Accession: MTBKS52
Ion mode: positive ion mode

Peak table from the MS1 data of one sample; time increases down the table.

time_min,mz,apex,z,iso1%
17.72,540.510,6.2e1,-,-
17.72,692.638,6.0e1,-,-
17.72,567.521,4.2e1,-,-
17.72,1074.647,3.8e1,-,-
17.72,841.728,3.3e1,-,-
17.72,907.738,2.4e1,-,-
17.72,567.862,2.0e1,-,-
17.73,401.916,4.8e1,-,-
17.73,661.600,4.3e1,-,-
17.73,526.491,4.1e1,-,-
17.73,714.600,4.1e1,-,-
17.73,575.481,3.9e1,-,-
17.73,1382.614,2.6e1,-,-
17.73,786.747,2.5e1,-,-
17.74,690.623,5.7e1,-,-
17.74,631.532,5.2e1,-,-
17.74,617.531,4.8e1,-,-
17.74,508.449,3.2e1,-,-
17.74,695.570,2.1e1,-,-
17.75,650.606,8.0e1,-,-
17.75,674.601,6.7e1,-,-
17.75,660.589,6.6e1,-,-
17.75,635.577,5.2e1,-,-
17.75,537.878,5.1e1,-,-
17.75,574.488,4.3e1,-,-
17.75,641.538,3.8e1,-,-
17.75,698.610,3.6e1,-,-
17.75,546.464,3.6e1,-,-
17.75,584.561,3.4e1,-,-
17.75,522.466,3.1e1,-,-
17.75,659.573,3.0e1,-,-
17.75,909.703,2.3e1,-,-
17.76,578.521,8.1e1,-,-
17.76,582.547,6.5e1,-,-
17.76,718.643,5.3e1,-,-
17.76,548.481,4.6e1,-,-
17.76,524.481,4.6e1,1,54
17.76,522.457,4.5e1,-,-
17.76,642.552,4.4e1,-,-
17.76,1006.646,3.0e1,-,-
17.76,549.471,2.8e1,-,-
17.76,583.565,2.6e1,-,-
17.76,977.697,2.0e1,-,-
17.77,552.509,7.5e1,-,-
17.77,538.492,6.2e1,-,-
17.77,576.515,6.1e1,-,-
17.77,644.555,6.1e1,-,-
17.77,577.505,5.1e1,-,-
17.77,591.524,4.9e1,-,-
17.77,401.922,4.6e1,-,-
17.77,702.608,4.2e1,-,-
17.77,129.990,4.1e1,-,-
17.77,586.485,3.6e1,-,-
17.77,545.443,2.5e1,-,-
17.77,653.656,2.3e1,-,-
17.78,624.584,8.1e1,-,-
17.78,590.521,7.8e1,-,-
17.78,618.553,7.6e1,-,-
17.78,554.520,6.7e1,1,36
17.78,616.533,6.1e1,-,-
17.78,536.478,5.3e1,-,-
17.78,645.562,4.7e1,-,-
17.78,656.557,4.7e1,-,-
17.78,486.231,3.0e1,-,-
17.78,725.599,2.2e1,-,-
17.78,550.494,6.2e1,-,-
17.78,576.500,5.9e1,-,-
17.78,510.470,4.1e1,-,-
17.78,570.541,4.1e1,-,-
17.78,413.249,3.3e1,-,-
17.78,506.432,2.8e1,-,-
17.79,625.599,3.7e1,-,-
17.82,467.245,8.3e1,-,-
17.82,306.878,6.1e1,-,-
17.82,613.442,2.2e1,-,-
17.83,154.967,6.5e1,-,-
17.83,449.243,5.2e1,-,-
17.83,178.991,3.4e1,-,-
17.83,165.987,7.5e1,-,-
17.83,158.005,7.1e1,-,-
17.83,145.931,5.3e1,-,-
17.83,272.872,5.0e1,-,-
17.83,224.986,3.6e1,-,-
17.83,429.723,3.3e1,-,-
17.83,108.964,2.3e1,-,-
17.84,169.977,6.5e1,-,-
17.85,114.975,3.1e1,-,-
17.85,124.960,2.6e1,-,-
17.87,239.881,7.2e1,-,-
17.87,245.865,5.4e1,-,-
17.87,283.898,4.0e1,-,-
17.87,488.709,2.3e1,-,-
17.87,139.469,2.0e1,-,-
17.88,239.886,6.8e1,-,-
17.88,458.705,3.1e1,-,-
17.88,534.613,2.0e1,-,-
17.88,343.793,1.6e1,-,-
17.89,254.909,8.1e1,-,-
17.89,253.898,7.2e1,-,-
17.89,396.724,4.1e1,-,-
17.89,314.804,3.4e1,-,-
17.89,217.857,2.8e1,-,-
17.89,214.882,2.4e1,-,-
17.89,133.931,2.7e1,-,-
17.89,130.013,2.3e1,-,-
17.90,199.985,2.9e1,-,-
17.91,163.989,1.6e1,-,-
17.92,108.967,1.9e1,-,-
17.93,171.991,6.5e1,-,-
17.93,110.524,3.5e1,-,-
17.93,131.931,3.2e1,-,-
17.94,259.879,4.4e1,-,-
17.94,145.935,4.2e1,-,-
17.94,260.869,3.1e1,-,-
17.94,147.970,6.3e1,-,-
17.94,363.771,2.9e1,-,-
17.94,130.010,2.7e1,-,-
17.94,146.980,2.6e1,-,-
17.94,494.776,2.5e1,-,-
17.95,246.857,5.9e1,-,-
17.95,304.876,3.7e1,-,-
17.96,114.971,6.9e1,-,-
17.96,171.996,5.9e1,-,-
17.96,108.963,1.6e1,-,-
17.97,109.025,2.0e1,-,-
17.97,127.461,1.7e1,-,-
17.97,180.989,1.6e1,-,-
17.98,125.474,1.7e1,-,-
17.99,338.827,3.9e1,-,-
17.99,133.974,1.7e1,-,-
18.00,301.867,1.6e1,-,-
18.00,146.979,2.5e1,-,-
18.00,184.988,1.5e1,-,-
18.01,386.813,2.3e1,-,-
18.01,131.972,2.3e1,-,-
18.02,334.858,5.4e1,-,-
18.02,185.962,3.3e1,-,-
18.02,412.745,2.0e1,-,-
18.03,143.963,3.6e1,-,-
18.03,304.882,2.1e1,-,-
18.03,153.002,1.9e1,-,-
18.04,310.841,4.3e1,-,-
18.04,169.978,3.4e1,-,-
18.05,159.968,7.0e1,-,-
18.05,414.726,4.6e1,-,-
18.05,455.738,2.0e1,-,-
18.06,193.921,6.9e1,-,-
18.07,142.965,7.5e1,-,-
18.07,276.890,2.8e1,-,-
18.08,184.982,2.3e1,-,-
18.08,236.941,1.8e1,-,-
18.10,408.768,3.8e1,-,-
18.10,145.932,2.7e1,-,-
18.10,263.852,2.3e1,-,-
18.10,304.877,2.2e1,-,-
18.11,334.857,5.6e1,-,-
18.11,186.956,8.5e1,-,-
18.11,193.917,7.7e1,-,-
18.11,287.880,6.9e1,-,-
18.11,410.752,2.2e1,-,-
18.12,171.997,3.2e1,-,-
18.12,146.984,1.8e1,-,-
18.14,111.974,6.8e1,-,-
18.14,480.682,1.8e1,-,-
18.16,310.836,4.2e1,-,-
18.16,142.962,6.6e1,-,-
18.17,143.960,4.5e1,-,-
18.17,112.022,1.6e1,-,-
18.18,145.935,3.7e1,-,-
18.19,318.784,1.8e1,-,-
18.20,139.967,7.6e1,-,-
18.20,275.876,2.7e1,-,-
18.21,287.878,6.0e1,-,-
18.23,363.775,4.4e1,-,-
18.25,408.766,2.6e1,-,-
18.25,131.976,1.9e1,-,-
18.26,241.880,2.2e1,-,-
18.26,453.749,1.9e1,-,-
18.27,112.959,2.8e1,-,-
18.27,275.879,1.8e1,-,-
18.29,338.825,2.3e1,-,-
18.29,276.886,2.2e1,-,-
18.33,156.969,1.7e1,-,-
18.34,154.981,3.6e1,-,-
18.34,241.877,2.8e1,-,-
18.34,408.757,2.3e1,-,-
18.35,115.963,1.6e1,-,-
18.36,143.962,4.9e1,-,-
18.36,193.922,4.2e1,-,-
18.36,137.969,1.7e1,-,-
18.38,234.946,1.8e1,-,-
18.41,258.880,6.6e1,-,-
18.42,145.932,3.3e1,-,-
18.44,118.947,3.7e1,-,-
18.46,159.969,3.5e1,-,-
18.46,234.948,1.7e1,-,-
18.47,158.004,1.8e1,-,-
18.49,135.949,1.8e1,-,-
18.50,114.973,3.2e1,-,-
18.51,241.881,1.9e1,-,-
18.52,139.964,4.7e1,-,-
18.56,114.969,2.6e1,-,-
18.57,146.942,1.9e1,-,-
18.59,246.858,3.5e1,-,-
18.59,139.968,3.4e1,-,-
18.60,140.960,1.6e1,-,-
18.60,408.756,1.5e1,-,-
18.61,182.968,2.7e1,-,-
18.61,159.965,2.6e1,-,-
18.63,146.939,2.6e1,-,-
18.67,159.968,2.4e1,-,-
18.69,258.874,3.6e1,-,-
18.70,143.966,3.7e1,-,-
18.71,139.965,2.7e1,-,-
18.73,258.879,3.4e1,-,-
18.76,100.938,2.2e1,-,-
18.77,117.938,3.3e1,-,-
18.77,159.971,1.8e1,-,-
18.78,263.858,1.6e1,-,-
18.79,262.845,1.6e1,-,-
18.80,146.940,2.3e1,-,-
18.82,118.948,7.0e1,-,-
18.83,117.940,3.2e1,-,-
18.83,135.949,3.2e1,-,-
18.84,139.968,3.0e1,-,-
18.84,114.969,2.2e1,-,-
18.84,159.965,1.8e1,-,-
18.87,107.957,2.3e1,-,-
18.88,186.957,2.9e1,-,-
18.91,186.954,2.7e1,-,-
18.98,117.940,4.8e1,-,-
18.98,258.883,2.2e1,-,-
18.99,146.941,2.8e1,-,-
19.00,107.959,2.6e1,-,-
19.00,258.873,2.4e1,-,-
19.03,143.962,4.3e1,-,-
19.04,130.973,3.7e1,-,-
19.04,100.937,1.8e1,-,-
19.05,186.958,3.5e1,-,-
19.07,135.948,3.7e1,-,-
19.08,130.969,4.1e1,-,-
19.10,139.964,1.8e1,-,-
19.15,118.947,6.3e1,-,-
19.19,258.882,1.5e1,-,-
19.25,258.885,1.7e1,-,-
19.26,130.972,4.2e1,-,-
19.26,186.956,2.3e1,-,-
19.29,107.956,2.8e1,-,-
19.29,100.937,1.7e1,-,-
19.32,142.964,1.9e1,-,-
19.33,135.948,3.7e1,-,-
19.35,146.939,1.9e1,-,-
19.35,163.939,1.5e1,-,-
19.39,139.967,1.8e1,-,-
19.42,142.966,1.7e1,-,-
19.43,158.002,1.5e1,-,-
